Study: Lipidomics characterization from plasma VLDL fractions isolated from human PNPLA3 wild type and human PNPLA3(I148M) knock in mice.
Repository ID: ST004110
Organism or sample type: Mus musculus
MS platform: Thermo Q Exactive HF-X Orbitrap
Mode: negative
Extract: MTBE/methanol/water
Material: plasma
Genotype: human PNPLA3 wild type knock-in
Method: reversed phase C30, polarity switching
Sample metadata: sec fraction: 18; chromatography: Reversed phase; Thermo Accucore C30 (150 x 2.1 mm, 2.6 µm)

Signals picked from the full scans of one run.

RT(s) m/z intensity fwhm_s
9 249.049 3.9e5 8
15 248.902 4.6e5 28
23 248.898 3.8e5 16
31 231.932 7.8e5 4
31 210.884 3.0e5 9
31 225.897 2.8e5 4
33 248.905 3.5e5 7
53 312.911 6.1e5 41
54 356.901 1.6e6 45
54 560.876 4.2e5 40
55 249.049 3.6e5 20
57 346.872 2.9e6 48
57 348.870 2.3e6 49
57 350.867 4.8e5 47
58 273.828 2.1e6 3
58 275.824 1.9e6 4
58 277.822 5.2e5 4
59 205.840 2.0e7 4
59 207.836 1.9e7 4
59 201.802 1.5e7 4
59 209.834 6.4e6 4
59 219.892 2.5e6 4
59 221.889 2.2e6 4
59 200.805 1.5e6 4
59 203.844 1.2e6 4
59 261.813 9.2e5 4
59 211.831 7.2e5 4
59 223.886 7.2e5 4
59 206.839 4.1e5 4
59 208.837 3.6e5 4
59 229.920 2.7e5 5
60 257.819 1.5e7 4
60 255.822 1.4e7 4
60 259.816 5.7e6 4
60 299.866 2.7e6 4
60 297.869 2.7e6 4
60 215.868 2.0e6 5
60 339.916 1.5e6 4
60 217.865 1.3e6 5
60 221.852 1.2e6 4
60 256.822 1.0e6 4
60 219.845 9.0e5 4
60 258.819 9.0e5 4
60 301.863 8.8e5 4
60 253.827 8.8e5 3
60 265.851 8.1e5 4
60 221.842 7.0e5 4
60 343.910 5.9e5 4
60 267.848 5.1e5 4
60 260.816 4.3e5 4
60 238.932 3.3e5 4
60 225.846 3.2e5 4
61 241.994 3.2e5 6
64 249.046 5.3e5 12
64 248.954 2.4e5 11
65 244.908 2.2e5 9
69 205.839 1.2e7 4
69 207.836 1.1e7 4
69 201.802 2.0e6 4
69 273.828 1.1e6 4
69 275.824 1.1e6 4
69 221.889 7.9e5 4
69 219.892 7.9e5 4
69 229.920 4.0e5 4
69 211.831 3.5e5 4
69 219.862 3.2e5 4
69 225.897 2.7e5 7
69 223.886 2.6e5 4
69 283.856 2.4e5 7
72 242.176 2.7e5 11
72 211.097 2.5e5 11
74 231.932 7.6e5 4
75 248.900 5.0e5 64
75 279.087 3.1e5 32
76 209.095 6.8e5 9
77 225.072 8.6e5 9
77 538.973 2.6e5 10
78 536.975 5.7e5 9
80 248.897 3.0e5 4
82 309.171 2.5e5 8
83 237.126 6.9e5 10
84 239.129 2.5e5 8
86 293.176 7.7e5 10
86 448.042 3.5e5 16
88 242.083 3.4e5 8
88 223.798 2.3e5 121
89 248.904 3.7e5 11
94 265.158 3.9e5 11
99 248.905 2.9e5 5
104 297.153 3.1e5 12
108 249.049 3.3e5 10
118 249.049 3.0e5 5
120 249.045 4.6e5 47
122 311.169 6.0e5 14
123 248.905 3.3e5 9
128 356.901 2.9e6 256
128 249.048 4.2e5 8
128 210.884 3.4e5 127
128 248.954 2.3e5 16
129 248.902 4.3e5 10
134 249.041 2.3e5 7
137 249.047 4.9e5 11
138 248.897 2.7e5 10
140 231.932 8.8e5 4
140 248.905 3.5e5 6
144 248.901 4.6e5 7
146 325.185 3.9e5 16
147 249.042 3.9e5 21
158 249.049 3.6e5 10
163 249.046 5.1e5 40
167 312.911 1.1e6 250
173 346.872 5.6e6 260
174 348.870 4.4e6 260
174 248.905 4.1e5 18
175 231.932 6.9e5 5
177 248.898 4.4e5 5
177 249.042 3.9e5 14
189 249.049 4.1e5 18
190 231.932 9.3e5 4
190 350.867 8.1e5 238
190 540.331 2.6e5 10
197 249.045 5.6e5 13
197 248.898 5.0e5 10
197 337.906 3.7e5 356
198 358.899 1.3e6 251
198 560.876 8.5e5 268
198 314.909 5.2e5 185
199 212.882 2.2e5 5
201 573.391 3.6e6 11
201 249.041 3.2e5 11
202 248.905 2.9e5 13
210 485.339 1.1e6 9
217 248.898 4.6e5 16
222 249.046 5.7e5 30
235 248.954 2.6e5 12
238 249.050 4.6e5 9
250 248.941 2.3e5 14
253 248.954 2.6e5 20
255 248.901 5.7e5 23
256 249.041 2.8e5 4
258 248.940 2.2e5 10
262 248.901 5.8e5 13
265 562.875 3.9e5 258
269 249.044 5.5e5 14
270 248.905 3.8e5 4
273 248.896 2.7e5 6
277 249.049 5.1e5 9
285 248.897 4.1e5 6
291 352.286 1.8e6 10
295 249.047 5.9e5 24
303 248.902 6.1e5 30
315 249.043 5.9e5 14
320 248.954 3.0e5 41
322 248.901 6.2e5 24
333 249.046 6.5e5 45
334 248.898 5.4e5 7
334 248.949 2.2e5 69
335 248.940 2.3e5 6
340 249.051 2.4e5 10
346 248.954 2.8e5 7
348 248.905 4.8e5 10
349 249.005 2.7e5 30
349 248.945 2.2e5 16
351 231.932 5.1e5 4
365 249.049 4.9e5 7
370 248.954 3.1e5 5
372 248.900 6.3e5 24
372 249.042 4.5e5 6
372 248.945 2.4e5 13
381 248.954 3.7e5 18
384 248.897 3.3e5 12
388 249.045 7.1e5 20
392 588.900 2.4e5 123
395 249.002 2.9e5 27
397 572.888 3.6e5 91
397 249.006 3.3e5 20
397 622.862 3.2e5 92
398 248.997 2.6e5 40
401 654.826 2.7e5 99
404 604.852 2.5e5 96
407 249.049 5.8e5 30
407 518.916 2.7e5 87
409 248.901 8.2e5 37
409 502.903 2.9e5 83
409 608.846 2.7e5 76
410 506.897 2.3e5 71
411 248.949 2.5e5 27
412 504.900 3.1e5 92
413 249.043 6.6e5 5
413 552.877 2.5e5 91
419 570.891 3.4e5 98
419 813.599 3.1e5 45
420 249.048 8.1e5 13
420 586.904 3.9e5 89
420 248.941 3.5e5 32
420 516.919 2.5e5 97
430 468.942 2.2e5 81
432 465.305 8.1e5 6
434 747.618 2.3e5 43
435 248.954 3.8e5 11
436 584.906 3.0e5 83
436 249.002 2.9e5 22
439 746.615 8.2e5 44
441 745.612 1.6e6 46
441 606.849 3.0e5 100
442 574.885 2.3e5 98
445 618.868 2.9e5 91
446 726.646 2.4e5 40
447 248.954 3.5e5 5
449 249.044 8.0e5 30
449 248.905 4.9e5 17
455 620.865 3.7e5 116
457 725.643 4.6e5 31
468 249.051 2.8e5 10
470 248.949 2.5e5 126
477 248.954 3.7e5 15
485 248.902 7.6e5 11
486 249.042 5.8e5 7
490 210.884 2.8e5 8
491 248.896 2.4e5 4
492 249.002 3.0e5 71
495 248.901 8.1e5 20
497 248.941 3.7e5 36
500 249.043 6.6e5 9
514 249.043 6.6e5 4
516 248.954 3.4e5 6
521 248.897 5.8e5 5
536 248.954 3.3e5 10
539 249.046 8.2e5 30
539 248.905 4.9e5 12
540 248.902 8.3e5 38
541 249.042 5.3e5 20
544 248.945 3.5e5 72
544 249.006 3.3e5 27
546 248.954 4.3e5 7
550 249.049 6.1e5 12
556 248.898 6.7e5 11
559 249.046 8.1e5 17
559 248.905 5.0e5 7
559 249.002 3.2e5 22
560 249.050 4.7e5 5
561 248.945 3.7e5 34
575 248.905 6.4e5 6
577 248.954 5.0e5 15
584 249.047 8.4e5 13
588 249.046 8.2e5 11
588 248.897 5.8e5 15
589 248.949 2.6e5 63
602 560.876 5.7e5 8
603 350.868 3.9e5 4
608 248.954 3.4e5 6
612 701.586 3.0e5 35
613 249.045 8.2e5 10
617 248.900 8.3e5 8
620 248.954 3.5e5 8
624 249.046 8.4e5 18
648 248.900 8.3e5 16
653 248.896 2.6e5 5
661 249.041 5.5e5 7
662 248.954 3.5e5 7
668 248.997 3.0e5 222
671 248.901 8.2e5 21
675 249.043 6.8e5 19
679 249.002 3.2e5 40
696 248.904 7.7e5 19
699 249.006 3.6e5 81
701 235.926 4.6e6 4
701 346.872 3.3e6 4
701 348.870 2.4e6 4
701 231.932 1.4e6 4
701 356.901 1.1e6 4
701 560.876 6.6e5 4
701 358.899 4.6e5 4
701 350.868 4.1e5 4
701 233.931 2.7e5 6
701 562.874 2.7e5 4
701 212.911 2.5e5 9
701 249.046 9.0e5 31
711 248.949 2.5e5 52
715 248.900 8.4e5 23
720 212.911 3.8e5 4
721 249.049 5.8e5 11
721 828.565 2.6e5 8
723 797.604 1.0e6 20
723 719.588 3.0e5 28
725 249.044 8.8e5 15
725 248.906 4.6e5 6
728 747.568 4.4e5 8
728 777.636 2.5e5 26
729 249.005 3.2e5 5
730 850.562 1.6e6 9
731 798.608 5.1e5 22
733 729.617 3.6e6 27
733 248.901 8.5e5 9
733 249.050 6.4e5 9
733 486.952 2.6e5 14
733 249.001 2.4e5 4
733 262.075 2.2e5 14
733 518.916 8.4e5 14
733 500.907 3.5e5 14
733 456.898 3.1e5 12
733 556.871 2.9e5 13
733 466.945 2.9e5 14
733 588.836 2.8e5 14
733 584.841 2.5e5 13
733 490.859 2.4e5 13
734 520.912 7.2e5 14
734 280.940 6.5e5 32
734 709.648 6.0e5 21
734 540.859 4.4e5 14
735 248.962 3.2e6 75
735 396.891 8.3e5 9
735 468.942 6.3e5 14
735 384.936 4.5e5 13
736 312.043 9.1e5 17
736 554.874 5.8e5 14
736 456.961 3.1e5 8
736 542.856 2.7e5 15
736 480.961 2.4e5 12
737 383.080 5.3e5 16
737 458.895 3.4e5 12
737 586.838 3.2e5 13
738 550.880 5.6e5 13
738 536.864 4.9e5 14
738 293.176 4.4e5 13
739 504.901 1.0e6 14
739 506.897 6.6e5 14
739 470.939 6.4e5 14
739 492.856 3.1e5 13
739 506.872 2.4e5 14
739 548.883 2.3e5 14
739 538.861 5.9e5 14
739 482.958 4.8e5 13
739 514.922 3.0e5 14
740 782.640 5.2e6 12
740 426.968 1.3e6 13
740 249.046 9.6e5 24
740 502.903 8.9e5 14
740 516.919 8.8e5 14
740 552.877 7.9e5 13
740 248.897 7.7e5 11
740 280.983 5.1e5 19
740 484.955 4.3e5 14
740 781.634 3.1e5 8
740 850.627 2.8e5 10
740 522.910 2.6e5 13
741 472.936 3.4e5 14
742 740.548 8.5e6 8
742 808.536 3.3e5 9
744 248.904 7.9e5 8
744 739.542 6.1e5 7
748 762.510 3.1e5 7
748 296.982 2.4e5 45
749 346.872 2.2e6 6
749 348.870 1.7e6 6
749 356.901 7.7e5 11
749 560.876 5.4e5 6
749 358.899 3.4e5 7
749 312.911 2.9e5 12
749 562.875 2.2e5 10
750 350.867 3.0e5 11
753 248.900 8.5e5 24
753 248.949 2.5e5 36
754 826.562 2.4e6 10
761 852.578 3.3e5 11
764 249.050 6.5e5 7
768 802.562 4.0e6 11
769 249.002 3.2e5 41
772 828.578 3.8e5 11
774 248.941 3.5e5 51
778 310.931 2.4e5 15
781 248.949 2.2e5 9
786 248.905 5.1e5 12
786 560.877 5.3e5 11
786 358.899 3.3e5 7
786 350.868 3.0e5 3
786 562.875 2.3e5 4
787 371.119 4.3e5 30
788 468.942 2.3e5 18
789 470.939 2.4e5 11
790 796.600 1.6e6 11
791 797.606 2.5e7 11
791 426.968 7.7e5 15
791 502.903 4.0e5 12
791 933.581 3.2e5 11
791 516.919 2.6e5 15
792 865.594 1.1e6 11
793 329.108 2.1e6 22
793 885.551 2.8e5 7
793 572.888 2.8e5 45
793 622.862 2.4e5 34
793 518.916 2.8e5 15
793 506.897 2.7e5 9
793 586.904 2.6e5 74
794 620.865 2.7e5 138
794 570.891 2.5e5 56
794 828.578 2.3e5 12
795 359.108 2.3e5 27
798 248.905 5.0e5 11
799 249.006 3.2e5 13
